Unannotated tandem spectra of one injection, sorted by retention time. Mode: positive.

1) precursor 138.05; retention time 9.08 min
122.909=5; 120.986=4; 120.103=45; 110.987=15; 109.958=71; 96.931=36; 95.915=100; 82.114=9

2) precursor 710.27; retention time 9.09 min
701.276=14; 693.211=18; 692.234=100; 691.412=26; 678.043=6; 674.151=15; 666.287=19; 648.080=9; 647.365=9; 613.338=6; 593.022=5; 589.867=5; 563.103=6; 502.869=5

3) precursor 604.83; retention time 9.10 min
596.050=8; 595.268=14; 588.138=6; 587.051=100; 586.129=99; 569.076=10; 568.112=13; 561.223=21; 560.123=30; 559.257=6; 558.059=7; 554.974=6; 543.167=8; 542.242=9

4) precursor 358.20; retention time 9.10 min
341.066=45; 340.106=100; 330.249=8; 326.010=8; 323.097=12; 322.093=17; 315.153=9; 314.124=23; 312.094=13; 298.240=11; 297.037=9; 296.168=11; 286.285=7; 190.187=11

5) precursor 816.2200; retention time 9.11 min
800.578=10; 798.136=100; 797.264=30; 784.326=10; 780.784=14; 779.935=8; 772.274=24; 771.278=15; 753.871=13; 741.391=9; 727.177=9; 714.850=13; 528.240=11; 387.282=9

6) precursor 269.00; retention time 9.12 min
252.076=13; 251.052=100; 250.183=79; 233.076=19; 232.135=7; 226.996=7; 225.062=11; 223.002=13; 222.118=15; 210.256=7; 208.066=13; 140.989=99; 123.058=10; 95.003=7

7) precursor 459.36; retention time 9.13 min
450.132=7; 442.086=60; 441.122=100; 430.359=5; 427.192=8; 424.075=10; 423.225=9; 416.208=17; 415.106=17; 414.064=5; 413.139=13; 400.255=6; 398.243=7; 397.212=7

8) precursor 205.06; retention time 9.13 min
189.894=5; 188.088=12; 186.955=100; 177.042=25; 169.009=6; 163.037=14; 159.145=10; 145.041=9; 127.021=9; 126.045=4

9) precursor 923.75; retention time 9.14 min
910.500=10; 905.991=24; 905.191=100; 892.925=10; 887.158=17; 880.481=8; 879.248=36; 860.969=16; 841.358=12; 826.111=9; 796.265=7; 660.149=12; 584.141=8; 413.373=10

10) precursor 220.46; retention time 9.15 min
205.025=7; 204.088=8; 203.042=76; 202.098=100; 193.031=7; 192.104=19; 188.096=10; 179.020=14; 178.036=16; 177.140=22; 176.060=11; 175.014=13; 174.054=16; 163.973=7

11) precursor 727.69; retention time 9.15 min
718.529=15; 710.046=58; 709.182=100; 705.362=9; 691.584=13; 690.877=7; 683.203=13; 677.113=9; 673.329=8; 665.145=8; 654.865=8; 653.812=8; 556.279=7; 519.373=10

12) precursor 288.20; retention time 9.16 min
271.093=57; 270.142=100; 260.246=8; 255.930=7; 251.957=9; 245.002=8; 244.118=25; 242.964=19; 242.046=9; 228.104=9; 226.111=6; 217.980=18; 215.158=7; 214.257=13

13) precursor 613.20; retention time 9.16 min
605.342=6; 603.992=17; 596.193=34; 595.241=100; 594.414=45; 577.180=20; 576.151=8; 569.292=27; 568.200=20; 567.071=12; 554.137=6; 552.283=8; 549.119=6; 530.898=7

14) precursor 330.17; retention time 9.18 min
313.130=9; 312.103=100; 294.092=7; 286.278=5; 284.107=6; 270.152=14

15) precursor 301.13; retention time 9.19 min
284.036=14; 283.050=100; 282.148=31; 273.143=5; 265.077=8; 258.187=8; 257.053=11; 256.091=18; 255.062=17; 242.036=10; 241.111=8; 239.982=9; 173.031=43; 144.058=5

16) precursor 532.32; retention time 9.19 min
515.157=16; 514.187=39; 497.071=5; 496.219=7; 488.262=6; 472.410=7; 431.405=12; 430.261=50; 401.216=7; 400.291=28; 371.312=24; 370.309=100

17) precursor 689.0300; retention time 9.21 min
679.769=16; 672.221=12; 671.717=10; 671.090=80; 670.334=100; 657.264=14; 653.102=9; 652.128=21; 645.724=8; 645.172=23; 644.281=23; 626.414=13; 612.112=9; 608.298=10

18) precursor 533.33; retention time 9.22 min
516.173=11; 515.134=29; 514.363=9; 472.274=6; 431.268=18; 430.296=40; 414.154=5; 401.464=10; 400.297=26; 396.358=4; 372.301=4; 371.268=33; 370.338=100

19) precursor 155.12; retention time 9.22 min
138.109=11; 136.998=100; 126.959=25; 113.897=73; 112.990=22; 112.012=4; 110.948=11; 109.048=39; 99.121=9; 97.027=5; 94.889=24; 92.971=5; 72.894=77

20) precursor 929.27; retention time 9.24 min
916.458=13; 911.171=42; 910.169=100; 893.105=12; 885.167=35; 871.384=13; 867.021=30; 834.804=16; 795.389=17; 741.757=12; 670.004=19; 652.543=13; 599.533=14; 468.861=23

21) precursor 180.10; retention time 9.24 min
162.991=10; 161.928=100; 151.957=12; 138.048=10; 136.123=5; 133.986=7; 119.996=10

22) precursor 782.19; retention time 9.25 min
773.642=14; 766.211=24; 764.096=100; 763.355=98; 759.810=16; 758.938=29; 746.336=30; 738.250=52; 737.379=27; 720.423=31; 719.188=22; 636.356=12; 551.940=12; 430.267=13

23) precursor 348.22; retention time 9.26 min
331.132=26; 330.172=100; 316.219=33; 312.117=11; 305.163=19; 304.200=18; 303.180=5; 302.186=15; 298.159=14; 288.184=19; 286.058=6; 270.139=8; 260.231=8; 176.101=8

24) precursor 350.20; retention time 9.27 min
333.163=19; 332.163=92; 331.192=8; 318.055=6; 314.066=8; 306.139=31; 305.115=6; 304.137=10; 288.231=10; 274.118=13; 221.122=16; 220.177=100; 178.176=14; 176.207=8

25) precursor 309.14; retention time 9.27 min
292.093=27; 291.047=95; 290.236=39; 273.104=11; 272.132=7; 265.103=7; 264.134=11; 263.014=13; 262.110=8; 250.149=5; 248.178=6; 179.987=100; 166.110=5; 119.960=12

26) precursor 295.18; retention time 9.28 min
278.004=22; 277.102=100; 276.255=29; 267.105=7; 263.112=8; 259.212=5; 253.138=33; 252.129=39; 251.132=9; 250.298=8; 249.120=9; 235.169=7; 193.036=9; 134.123=5

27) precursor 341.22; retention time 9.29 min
324.100=25; 323.031=100; 322.035=7; 313.199=7; 305.128=9; 297.126=13; 296.185=11; 295.144=24; 282.156=6; 255.194=6; 253.158=7; 235.106=6; 146.937=11; 132.959=7

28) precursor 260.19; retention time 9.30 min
245.082=4; 242.998=24; 242.080=64; 232.081=10; 230.151=5; 218.091=49; 216.075=9; 215.097=9; 214.000=12; 204.076=6; 201.062=28; 200.165=5; 156.065=100; 84.957=11

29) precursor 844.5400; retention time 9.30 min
834.933=14; 826.180=100; 812.291=13; 808.394=8; 803.145=7; 801.157=8; 800.237=21; 782.203=12; 769.153=8; 764.425=10; 762.226=10; 751.224=8; 715.322=9; 602.974=8

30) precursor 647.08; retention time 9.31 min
638.017=20; 630.171=15; 629.208=100; 628.191=63; 624.343=10; 610.871=17; 610.110=9; 603.263=15; 602.284=20; 600.302=6; 585.219=11; 584.289=5; 567.237=7; 564.399=4

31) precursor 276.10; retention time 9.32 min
258.997=24; 258.068=100; 257.136=20; 248.028=7; 247.148=5; 234.063=5; 232.164=13; 231.045=7; 230.100=31; 229.124=7; 216.143=7; 215.141=6; 213.158=19; 203.234=5

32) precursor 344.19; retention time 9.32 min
327.073=15; 326.122=34; 300.229=5; 298.161=6; 243.045=12; 148.092=100

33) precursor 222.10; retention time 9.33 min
205.020=6; 204.085=100; 203.220=14; 194.122=7; 180.055=8; 178.114=5; 176.141=9; 148.015=65; 144.073=6; 129.973=24; 115.944=16; 102.046=8; 98.028=6; 87.981=14

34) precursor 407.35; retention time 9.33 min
398.080=6; 390.157=38; 389.156=100; 375.183=6; 372.294=7; 371.074=12; 363.183=14; 362.191=5; 361.102=16; 349.153=5; 347.294=6; 346.160=7; 345.108=10; 334.287=5

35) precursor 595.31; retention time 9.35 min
586.352=6; 585.702=5; 578.222=100; 577.202=74; 576.443=15; 559.304=9; 551.217=13; 550.139=10; 549.127=5; 534.245=5

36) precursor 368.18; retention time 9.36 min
359.144=6; 351.070=17; 350.157=100; 349.221=13; 340.125=6; 336.140=4; 332.238=13; 324.187=11; 323.170=7; 322.134=12; 321.135=6; 308.187=6

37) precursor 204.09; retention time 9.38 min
186.981=23; 186.031=100; 176.012=7; 172.158=4; 167.955=32; 137.977=8; 125.943=38

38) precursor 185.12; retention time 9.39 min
168.081=10; 167.049=100; 157.090=11; 149.011=5; 143.110=14; 139.091=29; 128.961=5; 124.954=20

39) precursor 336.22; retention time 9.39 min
319.115=17; 318.142=100; 304.165=7; 301.242=5; 300.077=12; 292.124=15; 291.181=5; 290.174=17; 282.148=5; 276.242=6; 274.140=13; 272.187=6; 246.163=5; 170.991=5

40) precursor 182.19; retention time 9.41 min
164.011=11; 140.077=5; 99.963=100; 82.930=8

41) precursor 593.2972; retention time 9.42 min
576.306=27; 575.140=100; 557.197=7; 549.223=11; 548.317=7; 532.436=8; 531.126=7; 521.218=10; 472.270=7; 398.160=36; 277.002=9; 276.063=15; 218.112=15; 217.078=19

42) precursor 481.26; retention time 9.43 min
471.727=7; 464.111=55; 463.168=100; 462.232=56; 449.176=7; 446.153=7; 445.257=15; 444.122=14; 438.269=9; 437.145=30; 436.274=15; 435.127=9; 420.238=7; 419.134=9

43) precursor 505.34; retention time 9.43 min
495.882=4; 488.166=26; 487.167=72; 470.125=9; 469.135=8; 462.073=4; 461.224=13; 460.163=100; 459.132=46; 443.100=11; 425.237=5

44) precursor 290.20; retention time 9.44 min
281.299=5; 273.087=22; 272.079=94; 271.278=5; 262.067=7; 258.189=100; 247.199=5; 246.078=14; 245.139=6; 244.115=18; 231.193=6; 230.148=5; 216.118=16; 177.203=5

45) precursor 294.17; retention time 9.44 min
277.121=5; 276.124=37; 275.093=8; 252.038=100; 208.127=4; 160.874=6; 118.884=8; 116.952=12; 115.891=5

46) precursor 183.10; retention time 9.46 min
164.995=100; 153.010=81; 141.913=14; 141.039=7; 137.028=6; 125.016=6; 123.109=13; 100.982=5; 99.948=8

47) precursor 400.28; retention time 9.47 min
383.067=43; 382.078=100; 368.042=6; 364.897=13; 364.066=12; 357.093=5; 356.148=16; 354.990=9; 354.127=11; 338.101=6; 260.164=38; 242.200=5; 229.053=25; 172.104=16

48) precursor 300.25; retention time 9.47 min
283.906=5; 283.098=48; 282.062=100; 272.172=10; 268.122=8; 265.212=8; 264.127=13; 257.237=5; 256.080=25; 255.092=15; 254.217=11; 241.056=7; 228.191=42; 170.152=10

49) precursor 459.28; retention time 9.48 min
449.892=10; 442.116=43; 441.138=100; 440.256=21; 427.172=7; 424.128=9; 423.155=9; 416.243=8; 415.206=20; 414.141=16; 413.141=9; 398.189=8; 397.075=13; 177.070=7

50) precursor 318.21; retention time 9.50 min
308.975=8; 301.005=19; 300.135=100; 290.237=11; 282.118=11; 274.232=16; 273.124=6; 272.155=13; 258.123=10; 256.186=8; 230.137=8; 214.133=44; 176.156=14; 172.080=6

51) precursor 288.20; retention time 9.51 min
271.021=16; 270.118=100; 260.115=5; 252.252=5; 244.216=9; 243.069=8; 242.164=40; 228.081=8; 214.115=5; 200.119=20; 198.152=6; 174.101=8; 172.165=5; 154.984=8

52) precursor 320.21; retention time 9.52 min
303.165=15; 302.140=100; 288.090=10; 285.170=6; 284.066=7; 278.183=15; 276.245=17; 274.079=17; 262.143=6; 260.187=20; 256.141=5; 220.236=6; 216.107=63; 156.127=14

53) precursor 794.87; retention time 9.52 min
786.396=24; 778.026=12; 777.101=99; 776.322=100; 767.632=14; 763.950=18; 758.391=49; 752.430=11; 750.270=33; 749.322=22; 732.286=24; 731.294=13; 611.290=10; 607.035=10

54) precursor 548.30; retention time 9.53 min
539.068=9; 531.236=49; 530.118=100; 529.326=8; 527.203=5; 516.081=8; 513.130=10; 512.243=16; 504.257=15; 503.305=8; 502.315=8; 489.165=6; 486.176=6; 279.169=16

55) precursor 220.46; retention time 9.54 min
203.064=68; 202.008=100; 193.097=23; 192.045=18; 179.100=10; 177.985=18; 176.978=12; 176.206=8; 175.056=12; 174.040=8; 163.025=7; 162.160=10; 161.053=7; 150.074=7

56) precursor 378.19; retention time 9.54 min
378.184=20; 361.094=21; 360.159=100; 359.111=13; 342.114=4; 334.106=6; 333.215=5; 332.163=8

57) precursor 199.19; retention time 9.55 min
181.037=100; 171.116=10; 162.944=13; 157.951=54; 156.985=7; 152.991=18; 143.095=6; 141.073=6; 139.093=11; 125.104=5; 111.053=5; 97.017=8; 83.990=5; 82.086=5

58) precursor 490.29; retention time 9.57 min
473.104=100; 472.174=83; 471.229=10; 462.328=5; 458.240=5; 455.327=9; 454.784=4; 454.133=7; 446.330=12; 445.289=5; 443.897=9; 429.121=5; 428.205=5; 367.076=5

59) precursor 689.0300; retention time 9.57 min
679.375=26; 672.180=8; 671.106=91; 670.201=100; 657.661=9; 653.150=30; 652.019=26; 645.385=24; 644.072=28; 629.113=12; 628.293=8; 627.193=13; 626.250=20; 607.305=8

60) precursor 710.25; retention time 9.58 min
693.115=12; 692.229=100; 691.456=19; 684.172=5; 675.068=12; 674.282=32; 673.089=9; 667.154=6; 666.231=17; 665.257=8; 649.442=6; 629.969=11; 577.405=6; 521.094=9

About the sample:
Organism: Ircinia campana
Mass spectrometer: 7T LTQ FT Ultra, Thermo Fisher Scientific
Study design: Dissolved organic matter in reef seawater was profiled to test how sponge metabolism changes its composition. Seawater entering (inhalant) and exiting (exhalent) two Caribbean sponge species was compared with off reef seawater.
Treatment: exhalent seawater
Method: reverse phase LC, positive ESI, FT-ICR
Setting: near-shore hard bottom reef
Material: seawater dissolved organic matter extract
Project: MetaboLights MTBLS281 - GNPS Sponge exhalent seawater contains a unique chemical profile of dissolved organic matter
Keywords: Coral reef sea water
MassIVE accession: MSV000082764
